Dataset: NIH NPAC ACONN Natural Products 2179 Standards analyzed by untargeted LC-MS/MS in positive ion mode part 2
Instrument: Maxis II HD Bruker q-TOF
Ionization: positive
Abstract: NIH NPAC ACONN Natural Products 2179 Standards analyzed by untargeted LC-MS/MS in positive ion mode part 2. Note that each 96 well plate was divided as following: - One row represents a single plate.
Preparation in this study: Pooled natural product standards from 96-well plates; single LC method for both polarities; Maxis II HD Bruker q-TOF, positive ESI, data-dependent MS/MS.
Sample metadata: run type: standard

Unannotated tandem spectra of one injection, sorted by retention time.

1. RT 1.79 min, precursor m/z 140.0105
(97.0076,100)
(99.0047,79)
(78.9974,26)
(80.9923,25)
(124.9657,25)
(106.9694,15)
(79.9839,14)
(109.9481,14)
(132.0132,13)
(122.9729,10)
(125.9720,10)
(117.9661,9)
(90.0100,7)
(126.9476,6)
(106.0099,4)
(94.9704,4)

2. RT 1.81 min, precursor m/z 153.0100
(97.0085,100)
(78.9968,46)
(141.0163,28)
(110.0206,27)
(140.9801,24)
(123.0079,23)
(104.9957,19)
(139.0028,15)
(101.0168,13)
(118.0184,13)
(141.9861,12)
(109.0100,10)
(108.9908,10)
(143.9675,8)
(72.9398,6)
(92.0148,6)
(122.9675,6)
(81.0149,5)
(74.9313,5)
(150.9658,5)
(136.9463,5)
(90.9794,4)
(105.9648,4)
(100.9460,4)
(120.9925,4)
(106.9523,4)
(88.9633,4)
(132.0141,4)

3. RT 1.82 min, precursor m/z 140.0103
(97.0081,100)
(78.9964,88)
(99.0046,50)
(110.0100,22)
(119.0149,18)
(122.9703,15)
(117.0127,15)
(101.0004,13)
(110.9842,11)
(103.9531,9)
(116.9881,9)
(124.9647,9)
(100.0104,8)
(90.9896,8)
(80.0268,8)
(108.9724,7)
(102.9869,6)
(80.9923,6)
(96.9719,5)

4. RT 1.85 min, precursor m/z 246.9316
(159.0083,100)
(187.0026,81)
(171.9058,72)
(186.9278,62)
(143.0120,51)
(143.9832,39)
(168.9188,35)
(153.8949,34)
(90.9047,24)
(125.0020,18)
(189.9137,18)
(168.9913,18)
(140.9996,14)
(167.0012,6)
(109.9784,6)
(117.0218,6)
(126.9237,5)
(106.9978,5)
(117.9135,5)
(177.0164,5)
(191.9115,5)
(156.9333,4)
(108.9144,4)
(204.9406,4)
(157.0075,4)
(118.9658,3)
(187.1665,3)
(92.9031,3)

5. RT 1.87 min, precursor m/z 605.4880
(133.0651,100)
(545.4884,62)
(170.9568,43)
(152.9474,23)
(536.4814,21)
(137.9257,10)
(545.9981,9)
(105.0709,8)
(145.0571,8)
(155.9343,8)
(153.9494,8)
(575.4922,8)
(146.0690,8)
(173.9473,7)
(209.9719,6)
(546.4781,6)
(134.0711,6)
(171.9614,6)
(187.9452,6)
(210.9823,5)
(265.1196,5)
(172.9535,5)
(566.4951,5)
(149.0621,5)
(319.9314,5)
(107.0505,4)
(567.4907,4)
(544.4766,4)

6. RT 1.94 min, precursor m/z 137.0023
(95.0099,100)
(95.9988,54)
(104.0132,52)
(86.9929,40)
(77.9865,20)
(86.0036,18)
(76.9995,7)
(116.0075,7)
(99.0053,5)
(87.9956,5)
(79.0224,5)
(108.0163,5)
(107.9902,5)
(87.9288,4)
(90.9467,4)
(72.9915,3)
(117.0086,3)
(106.9984,3)
(84.9472,3)
(78.9936,3)
(102.9523,2)
(101.9996,2)
(109.9874,2)
(94.9714,2)

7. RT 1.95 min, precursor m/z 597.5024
(528.4985,100)
(528.9999,37)
(519.4944,32)
(537.5032,24)
(136.9750,15)
(451.5005,13)
(442.4857,13)
(545.9501,12)
(498.4961,12)
(154.9877,11)
(545.4906,10)
(565.9680,9)
(452.0019,8)
(121.0409,7)
(529.4957,6)
(507.4830,6)
(528.7355,6)
(320.9197,6)
(321.9344,6)
(472.5056,6)
(185.9466,5)
(192.9063,5)
(516.5037,5)
(519.9870,5)
(151.9741,5)
(528.5496,5)
(201.0036,4)
(274.1020,4)

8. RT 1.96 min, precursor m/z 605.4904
(170.9583,100)
(545.4898,87)
(152.9489,67)
(545.9885,23)
(137.9278,16)
(155.9363,16)
(188.9668,14)
(171.9613,14)
(321.9335,12)
(575.4902,12)
(154.9492,10)
(173.9481,8)
(575.9977,8)
(566.4860,8)
(565.9638,6)
(256.9651,6)
(490.4887,6)
(527.4689,6)
(123.9933,5)
(245.9370,5)
(185.9527,5)
(248.9192,5)
(431.9458,4)
(168.9629,4)
(544.4925,4)
(416.6519,4)
(266.9222,4)
(246.9186,4)

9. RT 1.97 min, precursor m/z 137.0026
(95.0092,100)
(86.9930,73)
(95.9985,62)
(104.0138,51)
(116.0070,25)
(125.0093,12)
(86.0045,11)
(97.0064,11)
(77.9894,11)
(87.9307,8)
(76.9960,8)
(108.0111,7)
(78.9922,5)
(107.0042,5)
(102.9523,5)
(89.9989,4)
(117.0123,3)
(86.9081,3)
(91.9919,3)
(69.9855,3)
(105.9371,3)
(96.1165,3)
(129.0074,3)
(109.9877,3)
(87.9946,2)
(100.9395,2)
(98.0972,2)

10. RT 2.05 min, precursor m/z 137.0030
(95.0090,100)
(86.9935,39)
(95.9986,37)
(77.9875,27)
(104.0148,20)
(116.0054,9)
(125.0099,8)
(97.0033,7)
(86.0054,7)
(77.0000,5)
(109.9916,5)
(102.9555,4)
(108.9955,4)
(93.0876,4)
(105.0237,3)
(118.9501,3)
(99.0027,2)
(87.1233,2)
(94.9657,2)
(108.0115,2)
(120.9605,2)

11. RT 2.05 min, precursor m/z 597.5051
(528.4961,100)
(528.9960,18)
(565.9602,15)
(519.4962,15)
(154.9861,12)
(537.4920,11)
(545.9722,8)
(172.9972,8)
(519.9944,7)
(451.4976,7)
(433.9502,7)
(136.9756,6)
(161.1057,5)
(508.0083,5)
(238.9613,4)
(538.0126,4)
(321.9322,4)
(519.6224,3)
(256.9684,3)
(518.6785,3)
(250.9206,3)
(170.9590,3)
(431.7797,3)
(115.0382,3)
(520.2289,3)
(519.5762,3)
(70.0653,3)
(245.9395,3)

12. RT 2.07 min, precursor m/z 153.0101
(97.0078,100)
(141.0176,45)
(78.9973,33)
(141.9867,21)
(140.9812,21)
(104.9958,19)
(108.9907,19)
(110.0200,16)
(139.0018,15)
(109.0135,14)
(122.9664,14)
(123.0081,14)
(101.0124,12)
(88.9902,11)
(120.9881,10)
(115.0144,9)
(118.0158,8)
(137.9269,7)
(80.0014,7)
(132.0128,5)
(88.9647,5)
(134.9110,5)
(140.0113,5)
(116.9916,5)
(118.9853,4)
(90.9781,4)
(124.9887,4)
(106.9735,4)

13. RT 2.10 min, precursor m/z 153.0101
(97.0074,100)
(78.9973,35)
(101.0141,30)
(140.9815,28)
(110.0197,16)
(104.9966,15)
(123.0102,14)
(141.0177,14)
(118.0154,13)
(141.9882,11)
(122.9708,8)
(115.0188,8)
(88.9943,7)
(139.0011,7)
(108.9895,7)
(90.9814,7)
(109.0111,6)
(79.0202,4)
(124.9916,4)
(143.9218,4)
(72.9367,4)
(133.0112,4)
(114.0021,4)
(90.9494,3)
(123.9808,3)
(90.9097,3)
(123.0669,3)
(107.9478,2)

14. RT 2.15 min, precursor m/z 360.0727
(121.0290,100)
(97.0294,20)
(237.0264,19)
(231.0167,11)
(116.9866,10)
(213.0085,9)
(201.0082,8)
(158.9981,8)
(134.9861,8)
(255.0221,8)
(219.0161,8)
(257.0357,7)
(134.9947,7)
(357.0458,7)
(128.9877,7)
(122.0333,6)
(194.9992,6)
(98.9756,6)
(339.0327,6)
(245.0327,5)
(110.9770,5)
(249.0211,5)
(176.9863,5)
(188.9955,5)
(146.9972,4)
(236.0489,4)
(173.0048,4)
(139.0399,4)

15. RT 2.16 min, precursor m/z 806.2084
(544.1406,100)
(121.0289,83)
(97.0304,75)
(146.0849,32)
(544.6407,30)
(231.0146,28)
(347.0666,26)
(545.1661,25)
(357.0411,21)
(283.0682,21)
(255.0126,21)
(545.1262,21)
(329.0601,20)
(471.0794,20)
(151.0405,19)
(275.0542,18)
(304.1416,18)
(116.9851,16)
(219.0606,16)
(349.0965,16)
(489.0941,16)
(591.1095,15)
(315.0358,15)
(352.1511,15)
(286.7402,15)
(269.0246,15)
(219.0251,14)
(177.0065,14)

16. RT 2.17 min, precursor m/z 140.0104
(97.0079,100)
(99.0042,77)
(117.0166,34)
(78.9980,30)
(124.9594,20)
(119.0148,19)
(81.0153,14)
(124.9998,12)
(120.9903,11)
(106.9746,11)
(101.0152,11)
(129.8889,10)
(108.9563,10)
(125.9670,8)
(92.9882,8)
(123.9907,8)
(101.9897,8)
(93.9628,8)
(113.0235,7)
(122.9684,7)
(110.9826,6)
(126.9994,6)
(90.9872,4)

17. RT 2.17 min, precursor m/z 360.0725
(121.0286,100)
(195.0027,20)
(255.0216,17)
(301.1065,16)
(213.0068,14)
(237.0140,14)
(97.0276,13)
(231.0129,11)
(151.0399,11)
(269.0423,10)
(261.0256,10)
(134.9786,9)
(173.0031,8)
(98.9491,8)
(321.0683,8)
(110.9766,7)
(170.9996,7)
(191.0482,7)
(217.0014,7)
(291.0319,6)
(161.0132,6)
(98.9779,6)
(182.9959,6)
(149.0584,6)
(159.0449,6)
(339.0223,6)
(146.9669,6)
(227.0213,6)

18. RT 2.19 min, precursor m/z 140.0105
(97.0081,100)
(99.0027,95)
(124.9682,83)
(78.9966,60)
(88.9908,35)
(111.0049,20)
(103.9834,16)
(96.9870,15)
(119.0143,15)
(108.9339,14)
(80.9899,13)
(75.9733,12)
(122.9657,12)
(108.9708,12)
(110.9750,11)
(117.0122,10)
(79.0205,10)
(115.0154,10)
(125.9713,9)
(122.0190,9)

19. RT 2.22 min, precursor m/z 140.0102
(97.0074,100)
(99.0033,56)
(80.9930,34)
(124.9676,31)
(117.0135,27)
(109.0120,15)
(88.9944,11)
(78.9996,9)
(110.0095,9)
(118.0202,8)
(90.9817,7)
(93.9874,7)
(125.9723,6)
(127.9500,6)
(77.0182,5)
(105.9580,5)
(137.9449,5)
(127.9718,5)
(115.0190,3)
(122.9851,3)

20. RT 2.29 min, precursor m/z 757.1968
(190.0870,100)
(390.0966,41)
(191.0907,12)
(391.1006,9)
(408.1041,3)
(368.1212,2)

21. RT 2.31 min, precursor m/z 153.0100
(97.0086,100)
(141.0173,34)
(140.9799,30)
(101.0135,28)
(110.0205,27)
(141.9926,22)
(104.9969,21)
(78.9966,17)
(108.9902,15)
(123.0089,14)
(109.0130,10)
(132.0150,9)
(104.9602,9)
(118.0178,8)
(91.9527,8)
(115.0177,7)
(90.9477,7)
(122.9724,7)
(120.9911,6)
(88.9927,5)
(138.9801,5)
(104.9799,5)
(124.9836,5)
(90.9787,5)
(125.0046,4)
(116.9916,4)
(74.9838,4)
(92.9473,4)

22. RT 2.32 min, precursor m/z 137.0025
(95.9989,100)
(95.0093,95)
(86.9924,82)
(104.0155,61)
(77.9877,33)
(86.0030,24)
(116.0059,14)
(99.0061,11)
(87.9947,8)
(105.0131,8)
(80.0192,7)
(85.8925,6)
(134.9191,5)
(96.0449,5)
(69.9873,5)
(118.9470,5)
(70.0141,4)
(95.0456,4)
(88.9961,4)
(86.0273,3)
(116.9070,3)
(96.9967,3)
(122.9148,3)
(78.9872,3)
(115.9803,3)
(86.9473,3)
(120.9783,3)
(87.9760,3)

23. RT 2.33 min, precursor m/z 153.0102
(97.0077,100)
(118.0165,35)
(78.9956,29)
(140.9791,27)
(110.0200,25)
(141.0144,23)
(109.0105,15)
(141.9856,13)
(101.0116,13)
(104.9932,11)
(139.0017,11)
(123.0071,9)
(115.0228,9)
(108.9945,9)
(104.9564,8)
(127.0001,7)
(90.9810,7)
(79.0207,6)
(143.9857,6)
(106.9586,6)
(132.0137,5)
(123.9770,5)
(78.0070,5)
(88.9806,5)
(138.9683,5)
(74.9276,5)
(113.0248,5)
(138.9437,4)

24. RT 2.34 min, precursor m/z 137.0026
(95.0096,100)
(86.9932,90)
(104.0150,61)
(95.9989,58)
(86.0050,20)
(77.9883,17)
(116.0081,14)
(125.0105,13)
(76.9941,5)
(105.0093,5)
(102.9514,5)
(98.9825,4)
(87.9291,4)
(97.0059,4)
(72.9897,4)
(128.9989,4)
(95.1222,4)
(118.0014,4)
(117.1133,3)
(87.9907,3)
(118.9472,3)
(111.9371,3)
(74.9751,3)
(109.9881,3)
(87.9068,3)
(108.0106,3)
(116.9940,3)
(108.9795,2)

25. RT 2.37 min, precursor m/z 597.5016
(528.4958,100)
(519.4944,27)
(529.0020,21)
(537.5020,14)
(451.4926,14)
(247.9326,9)
(498.4901,9)
(154.9888,9)
(545.9581,9)
(136.9736,9)
(565.9677,8)
(472.4906,8)
(172.9965,8)
(404.4918,7)
(507.5109,6)
(395.4849,6)
(529.4983,5)
(508.0000,5)
(453.9418,4)
(321.9357,4)
(528.7260,3)
(528.4139,3)
(230.9222,3)
(95.0091,3)
(442.5045,3)
(581.1946,3)
(566.9688,3)
(528.6817,3)

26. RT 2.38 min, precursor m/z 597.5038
(528.4957,100)
(529.0004,21)
(519.4901,20)
(537.5096,12)
(154.9840,12)
(545.9587,10)
(565.9634,8)
(155.9844,8)
(472.4917,7)
(498.4997,7)
(395.4881,7)
(451.4892,6)
(454.9403,6)
(451.9776,5)
(520.4877,5)
(188.9712,5)
(546.9711,5)
(247.9361,5)
(136.9747,5)
(442.4926,4)
(175.9956,4)
(95.0117,4)
(520.0010,4)
(540.0059,4)
(545.4965,4)
(460.5056,4)
(538.0024,4)
(152.9466,4)

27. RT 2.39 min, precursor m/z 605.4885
(170.9586,100)
(545.4877,82)
(152.9491,51)
(137.9239,21)
(188.9691,21)
(575.4880,19)
(545.9913,19)
(313.1108,16)
(155.9375,12)
(566.4856,10)
(172.9566,10)
(527.4834,9)
(546.9913,9)
(536.4809,8)
(565.9654,8)
(321.9350,7)
(107.0498,7)
(150.9528,6)
(95.0082,6)
(133.0630,6)
(576.4969,6)
(247.9310,6)
(173.9466,6)
(232.9296,5)
(545.4069,5)
(546.4991,5)
(453.9856,5)
(120.9312,5)

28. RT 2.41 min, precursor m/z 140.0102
(99.0021,100)
(97.0076,85)
(124.9637,44)
(125.9730,37)
(78.9965,34)
(80.9924,26)
(88.9897,19)
(118.9968,18)
(131.9946,16)
(115.0199,15)
(110.0104,15)
(106.9556,11)
(117.0107,11)
(101.0062,11)
(86.0050,11)
(79.0215,10)
(122.9644,10)
(108.9899,8)
(125.0030,8)

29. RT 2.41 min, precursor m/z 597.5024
(528.4977,100)
(271.0584,30)
(519.4941,29)
(154.9861,23)
(529.0018,20)
(507.4981,20)
(451.4955,16)
(537.5015,15)
(170.9592,10)
(565.9728,10)
(395.4825,9)
(498.4978,8)
(247.9349,7)
(250.9129,7)
(246.9204,7)
(348.9861,6)
(538.0066,6)
(473.0048,6)
(321.9325,6)
(519.9872,6)
(136.9742,6)
(563.9847,6)
(319.9316,6)
(172.9973,5)
(545.9692,5)
(453.9557,5)
(105.0346,5)
(137.9269,4)

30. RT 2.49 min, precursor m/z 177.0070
(95.0096,100)
(104.0146,68)
(86.0036,43)
(96.0070,39)
(116.0056,25)
(117.0039,22)
(86.9941,19)
(97.0031,18)
(125.0114,18)
(105.0128,12)
(118.0014,12)
(146.0088,10)
(87.9977,9)
(91.0555,9)
(108.9949,7)
(107.9962,7)
(126.0075,7)
(99.9923,6)
(102.9539,5)
(127.0080,5)
(77.9930,4)
(79.0210,3)
(99.0022,3)
(76.9905,3)
(138.9741,3)
(156.9741,3)
(119.9975,3)
(119.0524,3)

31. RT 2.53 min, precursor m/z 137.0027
(95.0101,100)
(104.0145,66)
(86.9933,54)
(95.9996,40)
(77.9882,37)
(86.0039,36)
(116.0056,19)
(125.0097,13)
(97.0035,10)
(102.9529,10)
(76.9983,9)
(87.9290,8)
(100.9820,4)
(120.9648,3)
(79.0213,3)
(86.0749,3)
(78.9120,3)
(100.0030,3)
(70.9969,3)
(88.0091,3)
(117.0071,3)
(81.0707,3)
(118.9188,3)
(102.0011,3)
(89.9843,3)
(78.0130,3)
(109.0113,3)
(78.9842,2)

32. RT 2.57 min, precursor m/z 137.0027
(95.0091,100)
(95.9990,81)
(104.0148,58)
(86.9928,58)
(86.0034,41)
(77.9884,27)
(116.0045,12)
(125.0146,9)
(87.9884,5)
(102.9524,5)
(109.0110,4)
(117.0417,4)
(77.9711,4)
(95.0530,4)
(95.0665,4)
(100.9932,3)
(94.8730,3)
(105.0077,3)
(79.0220,3)
(117.0032,3)
(78.0651,2)
(85.9154,2)
(74.9241,2)

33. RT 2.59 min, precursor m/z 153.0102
(97.0088,100)
(140.9825,36)
(78.9979,31)
(110.0185,23)
(101.0157,21)
(141.0194,18)
(79.0227,16)
(109.0118,16)
(139.0074,15)
(142.9940,14)
(123.0085,14)
(104.9966,13)
(126.9974,11)
(90.9781,11)
(92.9508,10)
(74.9314,10)
(150.9639,10)
(132.0147,9)
(88.9919,8)
(124.9842,8)
(90.9501,8)
(104.9663,8)
(114.0021,7)
(93.9836,7)
(142.1674,7)
(90.9391,6)
(122.9713,6)
(108.9886,6)

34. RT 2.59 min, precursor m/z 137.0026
(95.9991,100)
(95.0093,87)
(86.9936,78)
(104.0155,46)
(77.9874,14)
(116.0060,13)
(79.0226,10)
(125.0125,9)
(120.9641,7)
(76.9965,7)
(78.9849,6)
(86.0045,5)
(99.0055,5)
(87.9304,4)
(108.0130,4)
(134.9872,4)
(101.8858,3)
(74.0094,3)
(87.9868,3)
(107.0655,3)
(97.0050,3)
(118.9465,3)
(128.0141,3)
(85.0039,3)
(100.9930,2)
(130.0150,2)
(116.1134,2)

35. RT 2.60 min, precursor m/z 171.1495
(171.1502,100)
(72.0424,56)
(73.0466,15)
(169.1310,10)
(115.0619,10)
(141.0699,8)
(83.0859,8)
(128.0635,6)
(103.9952,6)
(90.9469,6)

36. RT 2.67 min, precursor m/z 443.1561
(443.1560,100)
(425.1453,50)
(379.1439,40)
(185.0964,40)
(343.1221,37)
(203.0734,32)
(389.1270,28)
(361.1259,27)
(407.1374,27)
(305.1013,27)
(213.0934,26)
(426.1440,25)
(201.0897,23)
(259.0990,23)
(253.1282,23)
(217.0899,22)
(362.1331,22)
(269.1192,22)
(145.0663,21)
(229.0506,21)
(173.0964,20)
(223.1118,18)
(191.0339,18)
(229.0858,16)
(214.0959,16)
(207.0288,16)
(143.0869,16)
(189.0571,15)

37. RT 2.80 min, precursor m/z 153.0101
(97.0080,100)
(141.0174,48)
(110.0197,34)
(78.9956,29)
(141.9882,26)
(123.0119,20)
(90.9466,19)
(109.0117,16)
(74.9284,13)
(122.9681,13)
(123.9808,13)
(101.0148,10)
(140.9777,9)
(107.0836,8)
(90.9786,7)
(79.0198,7)
(118.0173,7)
(120.9878,6)
(135.9399,6)
(142.0166,6)
(118.9835,6)
(88.9594,6)
(99.0147,6)
(115.0186,5)
(104.9910,5)
(104.9582,5)
(143.9635,4)
(108.9894,4)

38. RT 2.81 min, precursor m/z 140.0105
(97.0088,100)
(99.0028,82)
(80.9899,27)
(76.9992,23)
(124.9959,23)
(125.9747,21)
(135.9726,20)
(117.0174,17)
(106.9565,17)
(118.9824,16)
(91.9502,14)
(118.0194,14)
(108.9909,13)
(78.9990,13)
(124.9669,13)
(110.0101,12)
(88.9937,11)
(101.0093,11)
(113.0157,11)
(122.9865,9)
(126.9632,8)
(86.9909,6)

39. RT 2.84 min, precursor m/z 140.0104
(97.0077,100)
(99.0028,94)
(125.0022,58)
(124.9645,50)
(78.9936,35)
(88.9948,33)
(101.9940,29)
(117.0138,23)
(127.9617,20)
(110.0082,14)
(110.9991,13)
(119.0146,12)
(126.9722,11)
(115.0173,11)
(109.9804,11)
(80.9923,11)
(109.0121,9)
(100.8577,6)

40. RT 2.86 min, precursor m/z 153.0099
(97.0067,100)
(74.9301,62)
(110.0186,44)
(101.0127,30)
(123.0076,27)
(141.0177,27)
(122.9717,24)
(79.0203,20)
(78.9972,20)
(140.9799,19)
(88.9522,15)
(106.9698,13)
(109.0081,12)
(88.9911,11)
(140.0113,11)
(132.0151,10)
(141.9851,10)
(104.9958,9)
(122.9379,9)
(92.9375,9)
(108.9866,8)
(113.9459,8)
(111.0657,8)
(125.9611,8)
(107.9824,7)
(111.0226,6)
(90.9699,6)
(137.9204,5)

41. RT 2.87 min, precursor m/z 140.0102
(99.0035,100)
(97.0095,50)
(117.0153,46)
(124.9676,30)
(79.0206,22)
(117.9991,22)
(95.0136,20)
(94.9791,19)
(95.9962,18)
(96.9708,17)
(78.9990,17)
(119.0159,16)
(126.9980,16)
(104.9076,15)
(127.9592,15)
(128.9957,14)
(70.9848,13)
(125.9749,13)
(124.9972,13)
(108.9719,12)
(78.9859,8)

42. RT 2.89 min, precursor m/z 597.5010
(528.4942,100)
(529.0058,30)
(519.5004,26)
(537.5029,19)
(154.9856,18)
(498.5085,16)
(565.9655,11)
(451.4892,11)
(545.9598,9)
(520.0024,8)
(508.1049,8)
(137.9228,8)
(538.5014,7)
(454.9401,7)
(395.4846,6)
(472.4947,6)
(447.3087,5)
(538.0366,5)
(453.9535,5)
(193.0453,5)
(321.9941,5)
(136.9703,5)
(529.4929,4)
(118.0878,4)
(201.0069,4)
(172.9940,4)
(507.4712,4)
(321.9256,4)

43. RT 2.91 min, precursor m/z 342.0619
(273.0536,100)
(151.0413,56)
(285.0744,49)
(175.0407,42)
(123.0465,37)
(255.0124,34)
(85.0279,32)
(227.0244,28)
(204.0317,27)
(259.0263,26)
(221.1877,25)
(116.9877,25)
(182.9967,23)
(158.9957,23)
(147.0321,22)
(237.0501,22)
(203.9745,22)
(102.9706,22)
(252.0502,21)
(140.9909,21)
(283.0660,21)
(245.0656,19)
(128.9905,19)
(134.9990,19)
(261.0326,19)
(204.9627,17)
(146.9940,17)
(146.0078,17)

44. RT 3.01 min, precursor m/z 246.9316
(159.0076,100)
(186.9287,75)
(171.9049,58)
(187.0015,47)
(143.0127,40)
(143.9828,38)
(153.8951,31)
(168.9165,31)
(140.9963,28)
(90.9034,20)
(204.9406,19)
(168.9911,16)
(189.9162,14)
(125.0027,13)
(108.9142,9)
(125.9737,7)
(99.0035,6)
(187.9345,5)
(177.0151,4)
(173.9029,4)
(108.9872,4)
(146.9167,3)
(160.0084,3)
(188.0067,3)
(161.9931,3)
(191.9138,3)
(71.9154,3)
(153.9735,2)

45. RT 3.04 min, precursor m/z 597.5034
(528.4974,100)
(519.4935,39)
(507.4974,31)
(537.4969,23)
(528.9976,19)
(154.9887,15)
(247.9276,13)
(451.4930,11)
(565.9510,11)
(136.9768,10)
(231.0658,10)
(519.9852,9)
(306.9475,8)
(529.5029,8)
(170.9601,8)
(172.9952,8)
(234.0585,8)
(256.9735,8)
(563.9310,8)
(516.4656,7)
(395.4852,7)
(472.4850,7)
(172.9426,7)
(302.0562,6)
(155.9855,6)
(452.0058,6)
(265.9375,5)
(121.9511,5)

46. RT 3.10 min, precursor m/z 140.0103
(99.0019,100)
(78.9983,35)
(125.9674,24)
(117.0147,21)
(97.0068,18)
(92.0073,17)
(124.9657,16)
(78.0129,15)
(107.0021,13)
(87.9988,11)
(90.9878,11)
(95.9627,10)
(119.0165,9)
(80.9874,8)
(115.0171,8)
(118.9916,8)
(110.9828,7)
(122.0188,7)

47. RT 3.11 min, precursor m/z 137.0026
(95.0096,100)
(95.9991,78)
(86.9937,61)
(104.0152,54)
(86.0025,31)
(77.9875,26)
(116.0062,19)
(87.9968,8)
(125.0109,7)
(97.0073,6)
(76.9998,5)
(103.0126,5)
(118.9953,5)
(85.9458,4)
(116.9961,4)
(123.9919,3)
(126.0041,3)
(104.9864,3)
(80.0127,3)
(103.1160,3)
(107.0063,3)
(109.9857,3)
(87.0689,3)
(109.0018,3)
(100.9356,2)
(118.9506,2)
(103.9897,2)

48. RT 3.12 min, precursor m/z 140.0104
(97.0092,100)
(99.0024,61)
(80.9933,53)
(78.9974,38)
(88.9942,34)
(124.9880,28)
(87.9916,28)
(90.9860,27)
(124.9703,22)
(88.9640,19)
(70.9790,18)
(110.0108,17)
(93.9771,16)
(122.9873,15)
(119.0164,14)
(106.9523,13)
(95.0077,13)
(115.0162,12)
(101.0010,10)
(108.9932,9)

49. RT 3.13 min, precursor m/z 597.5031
(528.4976,100)
(519.4997,31)
(537.5036,18)
(154.9868,14)
(172.9991,14)
(451.4977,12)
(565.9711,12)
(529.0029,11)
(507.5039,11)
(529.4984,8)
(170.9568,8)
(545.9931,7)
(498.5019,7)
(520.0120,7)
(453.9452,6)
(460.9891,5)
(519.4362,5)
(472.4870,5)
(530.0098,5)
(240.0814,5)
(411.9476,5)
(171.1180,4)
(241.9503,4)
(150.0593,4)
(391.2190,4)
(219.0706,4)
(220.1014,4)
(433.9656,4)

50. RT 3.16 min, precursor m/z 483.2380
(423.2216,100)
(405.2078,58)
(483.2448,29)
(406.2089,23)
(135.0804,22)
(424.2336,21)
(149.0964,20)
(137.0975,19)
(255.1022,17)
(144.0954,15)
(159.1160,14)
(275.1299,14)
(131.0858,14)
(121.1024,14)
(189.0560,13)
(145.0640,13)
(107.0851,12)
(117.0679,12)
(143.0868,11)
(119.0846,11)
(159.0854,10)
(93.0724,10)
(243.1014,10)
(183.1171,9)
(209.0934,9)
(171.1187,9)
(377.2143,9)
(174.0675,9)

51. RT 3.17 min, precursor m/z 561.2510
(423.2191,100)
(483.2396,92)
(405.2082,56)
(424.2239,30)
(484.2456,20)
(135.0814,15)
(406.2101,14)
(149.0942,9)
(189.0572,9)
(227.1054,7)
(137.0945,6)
(79.0222,6)
(145.1033,6)
(213.1294,6)
(109.0656,6)
(255.1008,6)
(185.0970,6)
(181.1046,5)
(199.1114,5)
(275.1285,5)
(251.1089,5)
(133.0617,5)
(119.0867,4)
(183.1126,4)
(177.1289,4)
(387.1931,4)
(241.1227,4)
(91.0538,4)
